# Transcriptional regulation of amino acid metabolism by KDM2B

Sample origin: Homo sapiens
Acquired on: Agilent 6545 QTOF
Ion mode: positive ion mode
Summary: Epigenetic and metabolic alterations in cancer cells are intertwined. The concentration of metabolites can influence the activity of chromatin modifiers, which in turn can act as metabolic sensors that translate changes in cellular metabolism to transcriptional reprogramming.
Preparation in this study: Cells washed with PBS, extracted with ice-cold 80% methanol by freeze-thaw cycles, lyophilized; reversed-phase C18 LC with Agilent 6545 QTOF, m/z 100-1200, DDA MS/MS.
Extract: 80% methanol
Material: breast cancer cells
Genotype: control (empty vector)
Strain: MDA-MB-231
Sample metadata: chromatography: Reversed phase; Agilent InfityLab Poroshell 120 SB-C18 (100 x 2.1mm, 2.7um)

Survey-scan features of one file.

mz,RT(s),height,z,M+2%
366.3209,1018,5.9e5,-,-
373.3655,1018,4.5e5,-,-
328.3198,1018,3.6e5,-,-
169.0855,1018,2.6e5,-,-
416.2657,1018,2.6e5,-,-
312.3249,1018,1.8e5,-,-
321.2394,1019,5.3e5,-,-
385.2030,1019,2.0e5,-,-
94.0653,1019,2.0e5,-,-
318.2991,1019,9.9e5,-,-
410.3463,1019,7.2e5,-,-
265.2521,1019,2.5e5,-,-
174.9878,1019,2.3e5,-,-
167.1063,1019,2.1e5,-,-
555.4404,1019,1.8e5,-,-
253.2150,1020,7.8e5,-,-
293.2084,1020,3.6e5,-,-
301.2728,1020,2.6e5,-,-
335.1647,1020,2.3e5,-,-
111.0804,1020,2.2e5,-,-
288.2523,1021,1.0e6,1,-
416.3912,1021,8.0e5,-,-
199.1797,1021,7.6e5,-,-
157.1332,1021,5.3e5,-,-
272.2571,1021,4.3e5,-,-
353.2207,1021,3.0e5,-,-
269.2468,1021,2.3e5,-,-
841.8437,1021,1.8e5,-,-
454.3742,1021,8.1e5,-,-
298.2733,1021,5.8e5,-,-
370.2940,1021,4.9e5,-,-
459.2387,1022,6.2e5,1,-
381.2964,1023,1.3e6,1,-
498.3996,1023,9.5e5,-,-
341.3035,1023,9.1e5,-,-
380.1975,1023,6.4e5,-,-
402.3372,1023,5.4e5,-,-
267.2674,1023,5.3e5,1,-
789.5973,1023,3.6e5,-,-
283.0720,1023,3.3e5,-,-
417.3946,1023,3.1e5,-,-
439.4142,1023,2.8e5,-,-
466.4431,1023,2.2e5,-,-
408.2290,1024,1.3e6,1,15
436.2593,1024,5.4e5,-,-
309.2526,1024,2.2e5,-,-
334.2943,1024,2.2e5,-,-
422.2904,1024,3.2e5,-,-
130.9875,1024,3.2e5,-,-
663.4511,1024,2.6e5,-,-
518.4572,1025,9.2e5,-,-
586.4526,1025,6.8e5,-,-
542.4242,1025,6.2e5,-,-
118.1226,1025,3.9e5,-,-
368.3147,1025,3.6e5,-,-
319.3032,1025,3.5e5,-,-
493.4060,1025,2.8e5,-,-
153.0574,1025,2.6e5,-,-
342.3079,1025,2.5e5,-,-
85.1002,1025,2.1e5,-,-
539.5397,1026,5.8e5,-,-
630.4783,1026,4.7e5,-,-
458.3471,1026,4.3e5,-,-
460.2932,1026,2.7e5,-,-
517.3070,1026,2.3e5,-,-
293.1739,1026,2.3e5,-,-
557.4715,1026,2.1e5,-,-
515.4482,1026,1.9e5,-,-
582.5922,1026,1.8e5,-,-
440.2648,1027,3.2e5,-,-
568.4755,1027,2.1e5,-,-
139.1226,1027,1.9e5,-,-
600.5237,1027,1.8e5,-,-
374.3694,1028,2.1e5,-,-
459.4593,1028,1.9e5,-,-
232.1900,1028,1.9e5,-,-
399.3656,1028,1.8e5,-,-
116.1433,1028,9.9e5,-,-
465.3746,1028,9.9e5,-,-
326.3049,1028,3.1e5,-,-
91.0392,1028,2.6e5,-,-
573.4877,1028,1.7e5,-,-
502.3160,1029,1.2e6,1,-
295.2737,1029,9.1e5,1,-
590.4249,1029,4.8e5,-,-
358.3307,1029,2.4e5,-,-
485.2883,1030,3.0e5,-,-
442.3008,1030,2.2e5,-,-
506.3819,1030,1.7e5,-,-
634.4506,1030,4.0e5,-,-
320.2786,1030,3.8e5,-,-
139.0417,1030,1.9e5,-,-
186.0037,1030,1.8e5,-,-
275.1636,1030,1.7e5,-,-
250.0857,1031,6.3e5,-,-
303.2522,1031,4.2e5,-,-
362.2091,1031,3.1e5,-,-
678.4764,1031,2.5e5,-,-
83.0608,1031,2.0e5,-,-
278.2469,1031,1.9e5,-,-
